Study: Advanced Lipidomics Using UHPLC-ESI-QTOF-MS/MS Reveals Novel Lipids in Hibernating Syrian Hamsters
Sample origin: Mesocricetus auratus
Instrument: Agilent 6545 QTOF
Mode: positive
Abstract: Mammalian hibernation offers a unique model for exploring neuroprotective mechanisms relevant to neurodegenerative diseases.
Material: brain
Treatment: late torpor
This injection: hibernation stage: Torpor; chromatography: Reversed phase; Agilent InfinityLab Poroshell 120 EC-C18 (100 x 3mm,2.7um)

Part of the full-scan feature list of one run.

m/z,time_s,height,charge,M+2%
609.593,734,1.1e4,1,23
852.690,735,7.6e4,1,12
830.708,735,4.3e4,1,21
821.647,735,8.2e3,1,-
790.676,735,6.6e3,1,-
1088.836,736,1.9e4,1,25
795.632,736,1.1e4,1,-
864.690,736,1.1e4,1,-
878.816,736,8.7e3,1,21
815.704,737,1.6e4,1,25
1030.783,737,8.2e3,1,-
836.695,738,3.4e4,1,-
814.713,738,1.8e4,-,-
870.695,738,1.4e4,1,18
872.765,738,1.0e4,1,-
902.732,738,7.0e3,1,19
708.698,739,4.1e4,1,10
844.679,739,3.1e4,1,14
650.644,739,1.2e4,-,-
628.374,739,9.2e3,1,-
1095.323,740,1.4e4,1,93
720.697,741,1.6e4,1,14
1064.836,741,1.1e4,1,33
1006.783,741,6.5e3,1,-
694.682,742,1.5e4,1,-
786.637,744,1.3e4,1,15
1170.342,748,1.6e4,1,62
1169.341,748,1.3e4,-,-
673.574,748,8.0e3,1,-
1116.867,748,7.6e3,1,27
1058.814,748,6.7e3,1,-
906.848,749,1.2e4,1,19
582.581,750,2.7e4,1,7
708.698,751,2.4e4,1,12
637.624,751,6.7e3,1,18
1092.868,753,6.7e3,1,31
773.644,754,2.2e4,1,17
1243.360,756,1.2e4,1,-
757.650,757,2.9e5,1,12
699.596,757,3.2e4,1,15
721.577,757,9.8e3,1,16
872.710,758,7.6e3,1,17
934.879,763,6.6e3,1,26
1317.378,764,1.1e4,1,-
853.682,767,3.6e4,1,20
1392.398,772,1.1e4,1,85
1391.397,772,7.9e3,-,-
883.735,776,6.4e3,1,23
1466.417,780,7.7e3,1,98
911.765,794,8.7e3,1,19
921.746,797,4.5e5,1,18
880.718,797,4.8e4,1,19
885.673,797,1.7e4,1,18
863.691,797,1.7e4,1,21
901.647,797,8.1e3,1,26
939.799,809,7.2e3,1,23
809.734,814,1.4e4,1,15
835.750,817,9.7e3,1,-
861.765,820,1.0e4,1,-
823.750,827,1.6e4,1,15
849.765,830,9.1e3,1,-
875.781,833,7.3e3,1,-
989.806,834,9.4e3,1,26
837.765,842,3.1e4,1,15
796.738,842,1.1e4,1,15
863.781,845,1.3e4,1,-
889.796,846,9.7e3,1,23
851.781,857,2.3e4,1,16
810.754,858,7.3e3,1,18
877.796,859,6.5e3,1,-
917.828,873,1.6e4,1,20
943.843,873,1.4e4,1,22
891.812,874,1.4e4,1,20
865.797,875,4.4e4,1,14
824.770,875,1.3e4,1,19
138.128,875,6.5e3,-,-
127.123,893,1.2e4,-,-
879.812,894,9.0e3,1,20
170.154,901,1.5e4,1,-
893.828,914,1.9e4,1,19
852.801,914,6.7e3,1,18
156.138,942,7.8e3,-,-
130.159,952,9.2e3,-,-
921.859,960,1.8e4,1,20
880.832,961,6.6e3,1,21
304.300,1002,1.1e4,-,-
125.107,1005,3.3e4,-,-
139.123,1006,1.6e4,-,-
213.009,1009,8.1e3,-,-
110.096,1011,8.1e3,-,-
949.890,1016,2.0e4,1,21
908.864,1016,7.2e3,1,19
116.144,1027,6.3e3,-,-
402.357,1056,7.9e3,-,-
241.003,1077,1.4e4,-,-
104.992,1077,6.4e3,-,-
268.998,1078,9.7e3,1,-
102.128,1079,8.5e4,1,-
